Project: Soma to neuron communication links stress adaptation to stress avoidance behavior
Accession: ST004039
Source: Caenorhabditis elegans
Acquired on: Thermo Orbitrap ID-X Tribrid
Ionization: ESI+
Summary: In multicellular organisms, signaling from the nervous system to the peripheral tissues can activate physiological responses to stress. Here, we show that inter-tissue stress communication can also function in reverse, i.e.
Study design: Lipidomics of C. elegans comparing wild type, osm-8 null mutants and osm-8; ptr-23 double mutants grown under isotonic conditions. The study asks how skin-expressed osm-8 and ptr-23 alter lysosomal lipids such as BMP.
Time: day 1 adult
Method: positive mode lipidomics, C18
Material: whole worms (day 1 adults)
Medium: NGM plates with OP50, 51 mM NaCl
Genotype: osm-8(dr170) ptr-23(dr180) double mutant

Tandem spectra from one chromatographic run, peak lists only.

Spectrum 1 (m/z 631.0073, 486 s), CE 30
(123.1169,999) / (202.1081,794) / (285.1818,748) / (84.0807,527) / (388.3233,472) / (153.8949,394) / (541.8910,361)

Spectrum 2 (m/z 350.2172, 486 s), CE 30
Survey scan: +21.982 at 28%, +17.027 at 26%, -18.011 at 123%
(130.8437,999) / (212.2959,960) / (71.3219,912) / (95.5477,903) / (93.6385,888) / (51.1155,851) / (51.7399,847) / (50.5928,806) / (71.3467,774)

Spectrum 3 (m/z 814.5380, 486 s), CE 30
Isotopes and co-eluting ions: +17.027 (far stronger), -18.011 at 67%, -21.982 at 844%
(184.0732,999) / (631.4688,167) / (146.9823,134) / (86.0963,102) / (524.3132,72) / (755.4651,61) / (609.4741,58) / (213.0707,45) / (91.0545,45)

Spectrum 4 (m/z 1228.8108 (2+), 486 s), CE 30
(643.4698,999) / (184.0731,527) / (767.4716,452) / (400.2386,409) / (458.2905,353) / (644.4793,331)

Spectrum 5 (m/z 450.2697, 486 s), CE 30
(406.7668,999) / (123.1160,953) / (94.9831,829) / (52.0766,730)

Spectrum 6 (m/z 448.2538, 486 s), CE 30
(88.1122,999) / (65.7145,554) / (240.0812,543) / (94.7113,497) / (61.0811,492) / (212.6678,481) / (79.7234,470)

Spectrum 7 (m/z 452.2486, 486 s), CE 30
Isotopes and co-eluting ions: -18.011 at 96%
(438.3531,999) / (329.3635,923) / (196.7892,890) / (262.0486,877)

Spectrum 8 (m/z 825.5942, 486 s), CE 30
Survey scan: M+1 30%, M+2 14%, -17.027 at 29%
(184.0733,999) / (643.4697,715) / (146.9818,346) / (767.4446,119) / (185.0766,113) / (621.4894,53) / (643.6097,26) / (337.2745,25) / (642.5150,23) / (95.0856,22) /
(327.1422,18) / (487.2189,17) / (122.0147,15) / (753.1383,15)

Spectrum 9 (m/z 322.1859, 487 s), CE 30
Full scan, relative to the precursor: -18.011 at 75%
(95.6279,999) / (50.0770,959) / (52.4028,829)

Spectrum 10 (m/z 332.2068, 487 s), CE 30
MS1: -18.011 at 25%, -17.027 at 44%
(151.1410,999) / (88.1119,961) / (169.1528,840) / (133.9508,782) / (225.1954,745)

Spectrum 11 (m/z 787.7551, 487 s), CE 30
(605.4540,999) / (146.9817,500) / (729.4464,310) / (86.0963,178) / (583.4723,120) / (184.0733,104) / (299.2587,50) / (202.1079,47) / (123.1170,42) / (487.2221,32) /
(285.1819,26) / (84.0807,23) / (646.4933,23) / (95.0853,21)

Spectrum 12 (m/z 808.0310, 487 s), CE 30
(184.0731,999) / (185.0766,349) / (186.0776,252) / (86.0962,69) / (187.0805,34) / (146.9815,34) / (124.9999,26) / (605.4556,20) / (87.0994,20) / (643.4648,15) /
(104.1065,13)

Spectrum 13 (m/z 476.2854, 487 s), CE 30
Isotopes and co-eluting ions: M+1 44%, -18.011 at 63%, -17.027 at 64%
(327.5600,999) / (158.8365,906) / (125.1132,890) / (75.7763,827)

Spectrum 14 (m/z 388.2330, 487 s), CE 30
(88.1122,999) / (143.9655,431) / (121.0841,415) / (333.1948,392)

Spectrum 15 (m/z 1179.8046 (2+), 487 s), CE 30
(184.0733,999) / (605.4527,251) / (788.5200,203) / (729.4417,196) / (606.4543,187) / (368.7365,125) / (613.3747,121)

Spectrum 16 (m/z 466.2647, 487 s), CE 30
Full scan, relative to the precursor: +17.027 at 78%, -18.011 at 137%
(68.0299,999) / (238.8619,924) / (209.1545,910) / (349.8902,906) / (297.0049,887) / (418.1586,884) / (216.7702,882) / (244.8535,870) / (255.7930,868) / (139.9134,866) /
(454.9977,846) / (241.1424,843) / (296.9554,837) / (180.8633,832)

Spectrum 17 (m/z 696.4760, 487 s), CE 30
(567.3395,999) / (210.9836,777) / (105.8581,647)

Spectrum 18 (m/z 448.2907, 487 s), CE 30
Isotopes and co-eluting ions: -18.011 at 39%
(88.1121,999) / (147.8547,430) / (175.1919,424) / (310.7081,384) / (154.1997,365)

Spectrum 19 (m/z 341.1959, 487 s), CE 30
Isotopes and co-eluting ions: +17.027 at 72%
(111.3737,999) / (102.0855,991) / (135.2087,955) / (80.6829,873) / (88.2755,863) / (209.8258,854)

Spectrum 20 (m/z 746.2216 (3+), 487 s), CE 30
(216.1228,999) / (202.1080,543) / (746.2205,444) / (184.0741,439) / (485.2872,297) / (392.2492,239) / (692.4364,225) / (391.7424,209) / (284.1862,208) / (1219.0194,194) /
(285.1839,188) / (1058.6367,186) / (270.3114,169) / (326.2312,167)

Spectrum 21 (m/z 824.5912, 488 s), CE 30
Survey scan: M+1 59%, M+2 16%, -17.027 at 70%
(184.0732,999) / (766.5398,60) / (641.5120,21)

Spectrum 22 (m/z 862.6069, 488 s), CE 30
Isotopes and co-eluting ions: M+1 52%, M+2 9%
(184.0732,999) / (804.5551,56) / (185.0763,18) / (520.2725,16) / (125.0304,13)

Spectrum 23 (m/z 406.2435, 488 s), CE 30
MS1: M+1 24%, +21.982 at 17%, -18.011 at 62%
(301.2004,999) / (62.0205,703)

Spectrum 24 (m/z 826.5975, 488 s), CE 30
(643.4695,999) / (146.9817,503) / (184.0730,286) / (767.4606,195) / (644.4724,157) / (621.4869,71) / (768.4678,33) / (185.0766,24) / (487.2204,24) / (119.0853,18) /
(337.2741,18) / (95.0857,18) / (131.0853,16) / (184.0523,16)

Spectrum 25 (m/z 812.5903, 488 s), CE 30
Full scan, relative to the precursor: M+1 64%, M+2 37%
(184.0732,999) / (754.5280,75) / (439.1610,36) / (664.7432,34) / (735.9586,31) / (742.2225,31) / (500.8618,30)

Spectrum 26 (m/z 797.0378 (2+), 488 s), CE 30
(184.0734,999) / (605.4528,128) / (1465.5864,111) / (690.7490,94) / (785.1641,93) / (1413.4574,85) / (213.6056,76)

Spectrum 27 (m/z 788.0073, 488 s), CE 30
(605.4540,999) / (146.9817,546) / (729.4465,315) / (86.0963,186) / (184.0731,140) / (583.4738,125) / (646.4886,39) / (299.2578,31) / (202.1072,30) / (487.2210,29) /
(95.0852,29) / (105.0698,25) / (123.1167,24) / (285.1823,23)

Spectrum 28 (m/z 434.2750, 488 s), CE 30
(88.1120,999) / (266.0870,651) / (260.1843,561) / (77.5685,503) / (101.8456,468) / (115.1945,453)

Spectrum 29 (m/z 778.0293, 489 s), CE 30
(184.0732,999) / (146.9816,310) / (594.4568,278) / (86.0964,136) / (718.4547,86) / (595.4604,69) / (593.4556,44) / (572.4756,41) / (719.4509,36) / (184.0519,36) /
(764.9558,22) / (397.9812,19) / (255.9165,18) / (539.6895,18)

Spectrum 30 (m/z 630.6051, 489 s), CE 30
(123.1164,999) / (202.1082,744) / (284.6840,659) / (99.0451,525) / (275.8854,476)

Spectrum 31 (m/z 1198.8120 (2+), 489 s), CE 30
(184.0738,999) / (264.5334,344) / (165.0359,259) / (244.5166,247) / (1020.4037,245) / (852.6082,243) / (239.3052,232)

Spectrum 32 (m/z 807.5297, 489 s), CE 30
(184.0732,999) / (185.0766,296) / (186.0778,174) / (86.0962,56) / (124.9997,30) / (187.0807,23) / (146.9813,15) / (87.0993,13) / (605.4512,12)

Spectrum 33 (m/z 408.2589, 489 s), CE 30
(61.8845,999) / (97.0646,886) / (401.0003,883) / (116.9492,876) / (69.9750,818) / (52.0193,801)

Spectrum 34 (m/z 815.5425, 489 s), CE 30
(184.0731,999) / (146.9819,136) / (632.4760,116) / (86.0964,97) / (756.4684,73) / (185.0767,46) / (631.4702,38) / (311.2923,33)

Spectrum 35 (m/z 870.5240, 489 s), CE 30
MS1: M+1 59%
(184.0729,999) / (605.4499,526) / (729.4545,417) / (788.5176,407) / (146.9819,295) / (202.1073,252) / (156.0290,229)

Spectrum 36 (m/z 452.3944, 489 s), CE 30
(209.4757,999) / (261.5589,960) / (87.4331,929) / (117.7614,822) / (59.1582,810) / (62.7422,776) / (54.2685,766)

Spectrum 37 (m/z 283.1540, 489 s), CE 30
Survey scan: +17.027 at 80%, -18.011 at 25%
(79.2039,999) / (283.1554,967) / (131.7108,939) / (254.4193,906)

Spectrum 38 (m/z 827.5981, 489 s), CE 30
(644.4731,999) / (184.0733,559) / (146.9817,546) / (768.4641,245) / (643.4714,176) / (622.4894,95) / (645.4830,74) / (185.0774,54) / (767.4680,36) / (87.0997,34) /
(147.9858,30) / (621.4897,26) / (95.0855,22) / (184.0422,22)

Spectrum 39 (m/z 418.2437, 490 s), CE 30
(88.1122,999) / (170.1060,769) / (235.7810,746) / (252.0534,615) / (375.0064,595)

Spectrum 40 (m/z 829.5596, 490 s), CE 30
(184.0732,999) / (185.0776,48) / (646.4699,25) / (124.9995,22) / (146.9823,20) / (306.1060,13) / (796.3538,13) / (644.4738,13)

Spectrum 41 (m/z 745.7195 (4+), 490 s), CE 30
(745.7116,999) / (216.1226,980) / (691.9372,412) / (285.1815,332) / (692.4441,286) / (533.3353,285) / (894.9055,272) / (284.1868,254) / (639.7421,239) / (917.5513,238) /
(641.9225,232) / (1267.7611,219) / (774.9675,217) / (426.2758,215)

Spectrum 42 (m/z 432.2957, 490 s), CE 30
(88.1119,999) / (262.6877,358) / (79.0542,351) / (73.7139,328)

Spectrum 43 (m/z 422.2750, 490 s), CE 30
(99.0445,999) / (299.0848,961) / (253.0082,931) / (292.0233,902)

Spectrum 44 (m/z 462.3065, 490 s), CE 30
(88.1122,999) / (111.0798,827) / (285.1851,765) / (150.9549,763) / (184.2129,734) / (115.0242,727)

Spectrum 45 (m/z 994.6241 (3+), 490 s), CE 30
(994.6281,999) / (216.1232,734) / (285.1828,269) / (298.2021,252) / (485.2861,160) / (855.8871,157) / (1342.3334,143) / (1341.8408,134) / (467.3139,134) / (709.9550,129) /
(716.4698,110) / (1265.7671,109) / (817.0048,109) / (828.5214,107)

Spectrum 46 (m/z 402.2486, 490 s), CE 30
(88.1121,999) / (289.0247,572) / (294.9875,539) / (68.0153,476) / (89.8904,454)

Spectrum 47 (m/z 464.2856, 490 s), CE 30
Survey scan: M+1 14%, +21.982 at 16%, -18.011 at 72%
(180.1558,999) / (151.9966,898) / (377.0710,853) / (168.1802,822)

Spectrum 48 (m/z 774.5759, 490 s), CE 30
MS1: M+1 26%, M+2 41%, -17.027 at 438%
(184.0731,999) / (633.4907,200) / (423.1174,103) / (94.8733,103)

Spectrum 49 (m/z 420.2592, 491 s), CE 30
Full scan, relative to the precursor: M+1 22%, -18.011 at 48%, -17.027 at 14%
(99.0439,999) / (66.9106,622) / (59.0604,620) / (233.2165,592)

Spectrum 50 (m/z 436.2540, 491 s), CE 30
(149.0235,999) / (71.0857,214) / (404.3419,194) / (136.9578,149)

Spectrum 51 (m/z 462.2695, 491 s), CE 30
(88.1122,999) / (102.1280,691) / (352.8124,516)

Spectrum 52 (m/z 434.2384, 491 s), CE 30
(88.1121,999) / (74.0964,635) / (139.8415,492) / (59.0605,441) / (88.0498,437) / (108.8540,415)

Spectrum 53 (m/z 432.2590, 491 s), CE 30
(88.1122,999) / (166.8137,299) / (74.0968,295) / (60.9882,281)

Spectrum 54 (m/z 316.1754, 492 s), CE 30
(102.4354,999)

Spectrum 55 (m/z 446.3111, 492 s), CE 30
(88.1121,999) / (76.8257,379) / (226.3741,356)

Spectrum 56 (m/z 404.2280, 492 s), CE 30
(88.1120,999) / (229.0705,525) / (90.7036,489) / (163.4002,481) / (282.1387,449) / (65.5721,438) / (121.4956,422) / (102.1985,409)

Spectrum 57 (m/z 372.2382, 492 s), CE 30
(88.1120,999) / (69.2740,702) / (88.3013,693) / (50.9671,657) / (134.9809,558)

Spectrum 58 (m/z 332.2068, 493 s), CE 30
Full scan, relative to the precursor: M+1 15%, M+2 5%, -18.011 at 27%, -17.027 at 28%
(169.0854,999) / (98.2898,786) / (166.6313,725) / (203.2841,693) / (117.7426,685) / (123.3721,656) / (75.7470,603) / (117.5863,578)

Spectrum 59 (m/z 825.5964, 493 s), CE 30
(643.4697,999) / (184.0733,655) / (146.9819,465) / (767.4603,238) / (185.0772,69) / (341.3251,69) / (621.4885,65) / (413.2654,27) / (104.1070,27) / (185.9216,26)

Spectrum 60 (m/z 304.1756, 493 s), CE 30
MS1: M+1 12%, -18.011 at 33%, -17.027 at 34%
(116.6414,999) / (67.1848,949) / (74.2043,944) / (116.6536,925) / (121.9564,923) / (61.3923,921) / (217.2722,918) / (53.4023,886)

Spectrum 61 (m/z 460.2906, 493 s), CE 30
(159.0661,999) / (88.1118,886) / (383.3128,775) / (119.0848,545) / (84.1064,461) / (100.8623,456) / (129.9402,449) / (63.0753,433)

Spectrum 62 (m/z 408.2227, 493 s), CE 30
(97.0644,999) / (56.3262,977) / (53.6436,888) / (79.1580,833) / (94.7319,830) / (172.5231,787)

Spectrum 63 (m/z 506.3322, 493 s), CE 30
(88.1118,999) / (473.9799,559) / (148.0489,498) / (59.0604,454)

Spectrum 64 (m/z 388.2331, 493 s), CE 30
(88.1118,999) / (59.0604,397) / (169.0874,286)

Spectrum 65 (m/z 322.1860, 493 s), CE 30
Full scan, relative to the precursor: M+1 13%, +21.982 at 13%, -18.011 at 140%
(122.6209,999) / (105.3438,957) / (113.1114,875) / (140.4663,838)

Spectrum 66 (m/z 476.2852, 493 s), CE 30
(88.1121,999) / (90.1747,882) / (98.6400,715) / (67.5164,694) / (53.5456,683) / (128.0389,675) / (120.7229,647)

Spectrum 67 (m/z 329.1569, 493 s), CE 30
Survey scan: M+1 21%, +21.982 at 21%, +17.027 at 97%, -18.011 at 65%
(329.1544,999) / (64.0794,814) / (55.4188,764)

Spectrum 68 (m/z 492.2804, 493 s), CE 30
(102.1277,999) / (59.0603,756) / (282.7285,586) / (99.8628,577) / (88.1115,574) / (109.1134,493)

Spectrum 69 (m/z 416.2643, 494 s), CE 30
(88.1122,999) / (111.1170,404) / (53.9022,391) / (198.8700,337)

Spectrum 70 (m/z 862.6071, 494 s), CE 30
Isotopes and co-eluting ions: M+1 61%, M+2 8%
(184.0732,999) / (548.5003,58) / (118.0466,50) / (307.1814,48)

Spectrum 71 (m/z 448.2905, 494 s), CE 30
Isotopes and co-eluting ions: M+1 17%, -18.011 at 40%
(88.1122,999) / (97.0651,440) / (190.2049,338) / (52.9614,271)

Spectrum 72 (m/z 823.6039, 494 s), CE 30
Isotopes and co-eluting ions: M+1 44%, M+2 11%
(340.3211,999) / (823.6036,524) / (623.4988,238) / (184.0731,223) / (123.1165,176) / (284.1855,151) / (202.1083,119) / (283.2630,105) / (402.2150,75) / (341.3263,65) /
(366.3361,49) / (324.2185,47) / (624.5085,45) / (135.8871,21)

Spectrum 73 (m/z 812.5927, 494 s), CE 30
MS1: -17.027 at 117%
(184.0733,999) / (97.0643,78) / (124.9698,67) / (150.1505,61) / (323.3215,58)

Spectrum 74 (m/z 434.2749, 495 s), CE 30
(97.0648,999) / (88.1115,814) / (277.0246,714) / (109.9568,658) / (371.0526,622) / (129.9648,593) / (183.2120,491)

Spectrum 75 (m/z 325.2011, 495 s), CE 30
(123.0801,999) / (123.0584,748) / (124.9027,617) / (121.9519,585) / (172.8445,580) / (281.7184,577) / (95.0853,552)

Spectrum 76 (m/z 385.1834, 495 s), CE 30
(109.0649,999) / (88.1117,668) / (123.0417,584) / (157.0373,557) / (97.0647,527) / (150.1774,518) / (77.0845,507) / (95.0845,469)

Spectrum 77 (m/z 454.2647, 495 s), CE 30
(179.2163,999) / (55.9046,964) / (323.2742,949) / (297.7141,908)

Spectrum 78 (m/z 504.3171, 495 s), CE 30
(88.1124,999) / (102.1275,471) / (82.7157,461) / (139.6825,453) / (195.6469,439) / (235.5103,428) / (116.2129,426)

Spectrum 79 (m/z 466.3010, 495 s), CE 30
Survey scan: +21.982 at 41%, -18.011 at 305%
(134.8410,999) / (142.0606,987) / (55.0304,957) / (431.4520,921)

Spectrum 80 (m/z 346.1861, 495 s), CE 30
(88.1120,999) / (97.0648,777) / (113.0596,626) / (99.0439,615) / (105.8975,564) / (100.1256,527)

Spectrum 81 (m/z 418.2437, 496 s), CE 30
(88.1121,999) / (109.0641,648) / (375.7813,630) / (147.1160,589) / (211.7658,589)

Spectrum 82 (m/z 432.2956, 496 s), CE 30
(88.1121,999) / (119.0857,380) / (134.0172,340) / (59.0604,307)

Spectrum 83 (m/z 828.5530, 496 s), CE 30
(184.0731,999) / (645.4781,118) / (146.9818,93) / (644.4767,55) / (125.0008,31) / (828.5463,29) / (362.8220,21) / (581.9348,21) / (706.1378,19) / (689.3946,18)

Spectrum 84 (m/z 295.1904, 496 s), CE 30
(59.0293,999) / (64.1266,866)

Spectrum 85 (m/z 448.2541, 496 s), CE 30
(88.1121,999) / (320.3435,348) / (221.2459,300) / (66.9981,295) / (98.0105,286) / (72.9727,277) / (71.1036,264)

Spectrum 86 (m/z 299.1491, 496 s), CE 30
(89.1139,999) / (173.1803,914) / (52.1379,899)

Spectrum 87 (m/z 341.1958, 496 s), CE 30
(63.9942,999) / (124.8792,928) / (115.9044,870) / (167.1043,855)

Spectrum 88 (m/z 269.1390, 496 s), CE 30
(59.2828,999) / (244.9496,937) / (73.6545,926) / (62.7284,877) / (118.4250,806) / (225.9348,746)

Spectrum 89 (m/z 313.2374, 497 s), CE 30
(118.8804,999) / (75.6721,958) / (106.7525,906)

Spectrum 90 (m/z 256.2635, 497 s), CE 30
(256.2630,999) / (192.6029,206) / (172.5736,186) / (59.3590,174) / (117.6033,174) / (155.5928,171) / (91.6563,167) / (50.6105,159) / (107.8347,159)

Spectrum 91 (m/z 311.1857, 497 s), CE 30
(143.2624,999) / (134.1505,932) / (277.2817,921) / (56.1290,898) / (202.7115,896) / (147.0888,881) / (58.2157,835) / (101.3036,799)
